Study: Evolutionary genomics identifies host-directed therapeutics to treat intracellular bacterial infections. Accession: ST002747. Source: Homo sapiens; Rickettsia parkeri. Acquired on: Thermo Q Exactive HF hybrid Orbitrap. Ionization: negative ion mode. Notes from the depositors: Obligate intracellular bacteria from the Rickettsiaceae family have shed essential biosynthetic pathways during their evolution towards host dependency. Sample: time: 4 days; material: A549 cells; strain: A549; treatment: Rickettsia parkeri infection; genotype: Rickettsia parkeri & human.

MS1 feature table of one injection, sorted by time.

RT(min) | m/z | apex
8.77 | 214.0332 | 4.8e5
8.77 | 296.1177 | 4.4e5
8.77 | 184.9855 | 3.5e5
8.77 | 129.0386 | 3.5e5
8.77 | 247.0415 | 3.4e5
8.77 | 334.0546 | 2.6e5
8.77 | 168.0277 | 2.1e5
8.77 | 248.9894 | 2.0e5
8.77 | 449.1047 | 2.0e5
8.77 | 320.1665 | 1.6e5
8.77 | 104.0685 | 1.2e5
8.77 | 205.0352 | 1.2e5
8.77 | 180.9729 | 1.2e5
8.77 | 241.0109 | 1.1e5
8.77 | 71.0137 | 1.0e5
8.78 | 244.0226 | 8.9e5
8.78 | 286.9738 | 5.6e5
8.78 | 266.0047 | 2.9e5
8.78 | 156.0666 | 2.3e5
8.78 | 129.0192 | 1.5e5
8.78 | 369.0000 | 1.3e5
8.78 | 259.0571 | 1.3e5
8.78 | 340.0815 | 1.3e5
8.78 | 517.0157 | 1.2e5
8.78 | 146.5444 | 1.2e5
8.78 | 337.0628 | 1.1e5
8.78 | 173.0090 | 1.1e5
8.78 | 202.9973 | 1.0e5
8.78 | 516.0529 | 1.0e5
8.78 | 249.9422 | 1.1e5
8.78 | 122.0246 | 1.0e5
8.79 | 130.0477 | 3.0e5
8.80 | 101.0243 | 1.3e5
8.80 | 231.9949 | 1.1e5
8.80 | 365.0490 | 6.2e5
8.80 | 286.1883 | 2.7e5
8.80 | 243.0275 | 2.3e5
8.80 | 75.0087 | 1.9e5
8.81 | 321.1414 | 4.3e5
8.81 | 324.1603 | 1.3e5
8.81 | 389.0969 | 1.2e5
8.82 | 344.0864 | 1.1e6
8.82 | 272.0654 | 4.5e5
8.82 | 349.1841 | 2.9e5
8.82 | 343.1233 | 1.5e5
8.82 | 375.0608 | 1.4e5
8.82 | 387.0812 | 1.2e5
8.83 | 181.1323 | 3.5e5
8.83 | 421.0656 | 2.2e5
8.83 | 96.9879 | 1.1e5
8.83 | 138.1264 | 1.1e5
8.83 | 175.0723 | 8.2e5
8.83 | 219.0986 | 7.3e5
8.83 | 242.0757 | 2.7e5
8.83 | 210.0650 | 2.2e5
8.83 | 267.1462 | 2.0e5
8.83 | 320.0193 | 1.6e5
8.83 | 326.1094 | 1.5e5
8.84 | 165.0403 | 5.6e5
8.84 | 236.9781 | 2.6e5
8.84 | 293.0491 | 2.1e5
8.84 | 116.9284 | 1.9e5
8.84 | 138.8600 | 1.7e5
8.84 | 366.0682 | 1.4e5
8.84 | 294.0471 | 1.0e5
8.85 | 242.0517 | 7.6e5
8.85 | 349.0541 | 2.8e5
8.85 | 268.9156 | 1.9e5
8.85 | 135.0298 | 1.9e5
8.85 | 277.0329 | 1.8e5
8.85 | 93.0079 | 1.5e5
8.85 | 355.1359 | 1.4e5
8.85 | 272.9922 | 1.4e5
8.85 | 228.0988 | 9.9e4
8.85 | 292.1667 | 1.6e5
8.85 | 161.0455 | 1.2e5
8.87 | 164.9569 | 2.4e5
8.88 | 136.8629 | 9.7e5
8.88 | 394.1120 | 2.8e5
8.88 | 313.9733 | 1.7e5
8.88 | 202.0833 | 1.4e5
8.88 | 61.9882 | 1.2e6
8.88 | 282.0360 | 2.7e5
8.88 | 312.0255 | 2.5e5
8.88 | 384.0468 | 1.9e5
8.88 | 334.0075 | 1.1e5
8.88 | 189.9316 | 9.6e4
8.89 | 233.1546 | 2.7e5
8.89 | 320.0914 | 1.6e5
8.90 | 90.9875 | 2.7e5
8.90 | 194.9464 | 1.1e5
8.90 | 94.9950 | 1.2e5
8.90 | 376.0861 | 1.0e5
8.91 | 162.8390 | 4.0e5
8.91 | 160.8419 | 3.7e5
8.91 | 478.0968 | 2.9e5
8.91 | 406.0756 | 1.2e5
8.92 | 344.0753 | 3.3e5
8.92 | 258.9157 | 1.4e5
8.92 | 164.8360 | 9.9e4
8.92 | 168.9819 | 1.2e5
8.92 | 346.0721 | 1.1e5
8.93 | 286.1883 | 1.7e5
8.93 | 504.1573 | 1.1e5
8.93 | 371.0943 | 1.1e5
8.94 | 400.0795 | 3.7e5
8.94 | 476.0746 | 3.4e5
8.94 | 548.0959 | 2.2e5
8.94 | 432.0167 | 1.1e5
8.95 | 404.1045 | 2.6e5
8.95 | 91.0200 | 2.5e5
8.95 | 498.0568 | 1.0e5
8.95 | 537.1675 | 9.8e4
8.96 | 387.1145 | 6.6e5
8.96 | 377.0857 | 5.0e5
8.96 | 78.9590 | 3.5e5
8.97 | 196.8943 | 1.7e5
8.97 | 379.0828 | 1.3e5
8.97 | 288.1201 | 9.4e5
8.97 | 221.9027 | 1.9e5
8.99 | 238.9938 | 2.2e5
8.99 | 270.9312 | 1.9e5
8.99 | 389.1305 | 1.6e5
8.99 | 513.1228 | 1.2e5
8.99 | 381.0977 | 1.1e5
8.99 | 290.9653 | 1.1e5
9.00 | 131.0461 | 3.8e5
9.00 | 268.9833 | 2.7e5
9.00 | 492.0755 | 1.5e5
9.00 | 248.9218 | 1.4e5
9.00 | 301.0331 | 1.4e5
9.00 | 406.1204 | 1.3e5
9.01 | 343.0200 | 4.4e5
9.01 | 367.0646 | 4.3e5
9.01 | 341.0043 | 3.8e5
9.01 | 444.0328 | 3.7e5
9.01 | 480.1128 | 1.4e5
9.02 | 167.9971 | 4.9e5
9.02 | 518.0696 | 3.4e5
9.02 | 414.0433 | 2.9e5
9.02 | 445.9807 | 1.3e5
9.02 | 516.0536 | 1.1e5
9.02 | 265.9289 | 9.6e4
9.02 | 175.0723 | 1.5e5
9.02 | 693.1195 | 1.0e5
9.03 | 203.0673 | 6.9e5
9.03 | 237.0186 | 1.1e5
9.04 | 478.0902 | 1.3e6
9.04 | 476.0747 | 9.0e5
9.04 | 653.1401 | 8.3e5
9.04 | 404.0534 | 8.2e5
9.04 | 153.0003 | 4.3e5
9.04 | 502.1352 | 1.5e5
9.04 | 76.5195 | 6.0e5
9.04 | 359.9958 | 5.1e5
9.04 | 272.0889 | 4.2e5
9.04 | 635.1429 | 3.1e5
9.04 | 667.0803 | 2.1e5
9.04 | 447.0045 | 1.7e5
9.05 | 76.5209 | 4.6e5
9.05 | 217.0829 | 1.9e5
9.06 | 328.0583 | 7.7e5
9.07 | 192.0230 | 2.0e5
9.07 | 249.0549 | 2.9e5
9.07 | 536.0956 | 1.9e5
9.07 | 417.0374 | 1.6e5
9.07 | 205.0352 | 1.3e5
9.07 | 177.0338 | 1.2e5
9.08 | 338.9886 | 7.5e5
9.08 | 514.0382 | 5.2e5
9.08 | 114.0559 | 4.0e5
9.08 | 247.0935 | 2.7e5
9.08 | 91.0194 | 2.5e5
9.08 | 244.9523 | 2.5e5
9.08 | 286.1882 | 2.2e5
9.08 | 496.0411 | 1.6e5
9.08 | 134.0470 | 1.3e5
9.08 | 415.0758 | 1.2e5
9.09 | 488.0447 | 8.2e5
9.09 | 87.0087 | 3.1e5
9.09 | 397.0654 | 2.9e5
9.09 | 630.1126 | 1.6e5
9.09 | 336.9732 | 9.1e5
9.09 | 445.1577 | 4.2e5
9.09 | 266.9000 | 2.1e5
9.09 | 188.9569 | 1.6e5
9.09 | 394.9243 | 1.1e5
9.09 | 280.9676 | 1.0e5
9.10 | 148.9643 | 7.0e5
9.10 | 246.9413 | 5.1e5
9.10 | 261.8975 | 4.6e5
9.10 | 361.0179 | 4.0e5
9.10 | 300.9966 | 3.2e5
9.10 | 83.7398 | 2.6e5
9.10 | 307.9028 | 2.2e5
9.10 | 83.7414 | 2.0e5
9.10 | 356.9392 | 1.1e5
9.10 | 423.5715 | 9.8e4
9.11 | 359.0025 | 4.0e5
9.11 | 292.1665 | 1.3e5
9.11 | 234.9624 | 9.8e4
9.12 | 647.0649 | 2.6e5
9.12 | 193.0352 | 2.5e5
9.12 | 553.0482 | 2.1e5
9.12 | 422.9534 | 1.9e5
9.12 | 391.0162 | 1.8e5
9.12 | 415.0217 | 1.2e5
9.13 | 134.8651 | 1.2e6
9.13 | 136.8630 | 3.9e5
9.13 | 131.0461 | 2.2e5
9.13 | 180.9729 | 1.0e5
9.14 | 154.0274 | 3.9e5
9.14 | 362.9288 | 8.0e5
9.14 | 203.0672 | 3.4e5
9.14 | 259.0223 | 3.1e5
9.14 | 62.9637 | 2.2e5
9.16 | 510.8594 | 1.1e6
9.16 | 769.9206 | 1.0e6
9.16 | 424.9655 | 9.8e5
9.16 | 201.1354 | 4.9e5
9.16 | 62.9638 | 4.7e5
9.16 | 867.8979 | 4.6e5
9.16 | 80.9632 | 6.6e5
9.16 | 776.3658 | 4.3e5
9.16 | 79.9665 | 2.9e5
9.17 | 132.9461 | 1.0e6
9.17 | 97.2394 | 7.5e5
9.17 | 88.0404 | 6.4e5
9.17 | 97.7274 | 4.7e5
9.18 | 782.8082 | 1.2e6
9.18 | 840.3099 | 6.8e5
9.18 | 791.3225 | 5.9e5
9.18 | 97.7255 | 5.4e5
9.18 | 880.7855 | 4.9e5
9.18 | 194.1811 | 4.5e5
9.19 | 195.7161 | 4.7e5
9.19 | 90.9874 | 3.3e5
9.19 | 79.9664 | 2.7e5
9.19 | 96.7007 | 7.4e5
9.19 | 490.8814 | 5.2e5
9.19 | 588.8580 | 2.9e5
9.21 | 346.8427 | 5.2e5
9.23 | 542.7967 | 4.4e5
9.23 | 78.9564 | 3.9e5
9.23 | 426.0226 | 3.0e5
9.24 | 189.0515 | 4.0e5
9.24 | 347.0395 | 3.5e5
9.25 | 292.8275 | 8.1e5
9.25 | 80.9748 | 2.4e5
9.25 | 176.9460 | 5.2e5
9.25 | 194.9660 | 4.8e5
9.26 | 293.0157 | 1.1e6
9.26 | 78.9722 | 9.0e5
9.26 | 91.0193 | 3.2e5
9.26 | 261.0381 | 2.7e5
9.27 | 292.8361 | 5.6e5
9.27 | 444.8197 | 5.5e5
9.27 | 209.0236 | 4.2e5
9.27 | 142.9716 | 2.4e5
9.27 | 97.2393 | 5.8e5
9.27 | 266.9676 | 1.9e5
9.29 | 97.2394 | 4.2e5
9.29 | 272.1728 | 2.2e5
9.29 | 143.9784 | 1.3e5
9.30 | 294.8711 | 4.7e5
9.30 | 233.0776 | 2.5e5
9.30 | 608.8363 | 1.8e5
9.31 | 326.9887 | 9.6e5
9.31 | 176.8942 | 6.0e5
9.31 | 78.9466 | 5.5e5
9.31 | 143.0064 | 1.1e5
9.31 | 176.9808 | 4.6e5
9.31 | 840.3094 | 2.0e5
9.31 | 260.0884 | 1.4e5
9.34 | 236.0774 | 2.9e5
9.35 | 292.8295 | 4.0e5
9.35 | 292.9084 | 2.2e5
9.35 | 308.0986 | 1.5e5
9.35 | 194.9240 | 1.1e5
9.36 | 244.1664 | 6.7e5
9.36 | 261.0725 | 3.9e5
9.36 | 292.9041 | 2.1e5
9.36 | 390.7565 | 1.1e5
9.36 | 82.9719 | 1.0e5
9.37 | 342.1431 | 2.0e5
9.37 | 362.9289 | 1.8e5
9.37 | 62.9638 | 1.3e5
9.37 | 213.0784 | 1.0e5
9.37 | 426.9982 | 3.0e5
9.37 | 253.0499 | 2.7e5
9.37 | 142.9782 | 1.0e5
9.38 | 247.0934 | 8.8e5
9.38 | 345.0703 | 2.9e5
9.38 | 128.0352 | 2.1e5
9.39 | 307.1145 | 3.4e5
9.39 | 405.0914 | 2.9e5
9.39 | 219.0620 | 1.4e5
9.39 | 196.8943 | 7.3e5
9.39 | 329.0213 | 6.7e5
9.39 | 373.0651 | 2.4e5
9.39 | 203.0672 | 1.5e5
9.39 | 410.5635 | 1.2e5
9.39 | 152.9044 | 1.0e5
9.40 | 164.9569 | 1.1e6
9.40 | 275.0885 | 8.8e5
9.40 | 398.0257 | 7.6e5
9.40 | 233.0777 | 5.4e5
9.40 | 242.8997 | 2.2e5
9.40 | 496.0031 | 1.9e5
9.40 | 331.0547 | 1.8e5
9.40 | 270.1572 | 1.6e5
9.40 | 301.1170 | 1.5e5
9.41 | 291.9430 | 1.6e5
9.42 | 249.1453 | 2.7e5
9.42 | 252.0390 | 5.8e5
9.42 | 304.1148 | 5.5e5
9.42 | 402.0915 | 1.6e5
9.42 | 301.0522 | 1.1e5
9.43 | 191.0673 | 4.6e5
9.43 | 198.8946 | 1.0e5
9.44 | 386.0335 | 1.2e5
9.44 | 194.9322 | 1.2e5
9.44 | 188.0676 | 1.0e5
9.44 | 136.8629 | 8.4e5
9.44 | 91.0203 | 2.7e5
9.44 | 168.0777 | 1.2e5
9.44 | 419.2143 | 1.0e5
9.45 | 288.9966 | 1.2e5
9.46 | 280.1037 | 1.0e6
9.46 | 154.9750 | 7.5e5
9.46 | 378.0806 | 5.4e5
9.46 | 252.9520 | 3.6e5
9.46 | 350.9289 | 1.8e5
9.46 | 231.0274 | 1.2e5
9.46 | 386.9735 | 1.0e5
9.48 | 376.1019 | 2.1e5
9.48 | 670.0332 | 1.3e5
9.48 | 590.1941 | 1.2e5
9.48 | 184.0071 | 1.0e5
9.48 | 179.1419 | 9.1e5
9.48 | 171.0410 | 6.8e5
9.48 | 278.1251 | 5.3e5
9.48 | 189.0515 | 5.1e5
9.48 | 271.0813 | 5.1e5
9.48 | 287.0285 | 4.0e5
9.48 | 131.0824 | 3.0e5
9.48 | 467.0348 | 2.8e5
9.48 | 565.0122 | 2.7e5
9.48 | 474.0788 | 2.7e5
9.48 | 138.1264 | 2.7e5
9.48 | 261.0728 | 2.1e5
9.48 | 277.1188 | 1.5e5
9.48 | 662.9893 | 1.0e5
9.49 | 572.0560 | 2.3e5
9.49 | 369.0582 | 2.2e5
9.49 | 359.0498 | 1.1e5
9.50 | 194.9589 | 1.1e5
9.51 | 260.0887 | 1.4e5
9.53 | 242.1510 | 3.5e5
9.53 | 237.8974 | 2.7e5
9.53 | 670.0586 | 1.7e5
9.53 | 117.0192 | 1.5e5
9.53 | 218.0780 | 1.0e5
9.53 | 768.0343 | 1.0e5
9.53 | 454.9764 | 5.7e5
9.53 | 436.9655 | 5.3e5
9.53 | 432.5765 | 2.5e5
9.53 | 534.9426 | 1.7e5
9.53 | 138.8600 | 1.6e5
9.53 | 552.9530 | 9.8e4
9.54 | 92.0070 | 3.7e5
9.54 | 380.9394 | 3.0e5
9.55 | 427.0046 | 2.1e5
9.55 | 403.5557 | 2.1e5
9.56 | 322.0445 | 8.1e5
9.56 | 272.0541 | 6.1e5
9.56 | 468.9919 | 4.7e5
9.56 | 211.0835 | 3.0e5
9.56 | 420.0216 | 2.6e5
9.56 | 566.9687 | 1.4e5
9.57 | 96.9878 | 6.5e5
9.57 | 547.0835 | 4.3e5
9.57 | 145.0981 | 2.2e5
9.57 | 68.2599 | 1.7e5
9.57 | 190.9734 | 1.3e5
9.57 | 68.2611 | 1.3e5
9.58 | 274.1045 | 7.3e5
9.58 | 533.0676 | 3.0e5
9.58 | 372.0813 | 1.9e5
9.58 | 445.1509 | 1.3e5
9.58 | 441.0205 | 1.5e5
9.58 | 318.0940 | 1.2e5
9.59 | 784.1507 | 1.2e6
9.59 | 96.9519 | 7.7e5
9.59 | 96.9743 | 2.3e5
9.59 | 191.0090 | 9.9e4
9.60 | 370.9787 | 9.1e5
9.60 | 225.0992 | 4.1e5
9.60 | 229.9371 | 3.9e5
9.60 | 377.0127 | 3.3e5
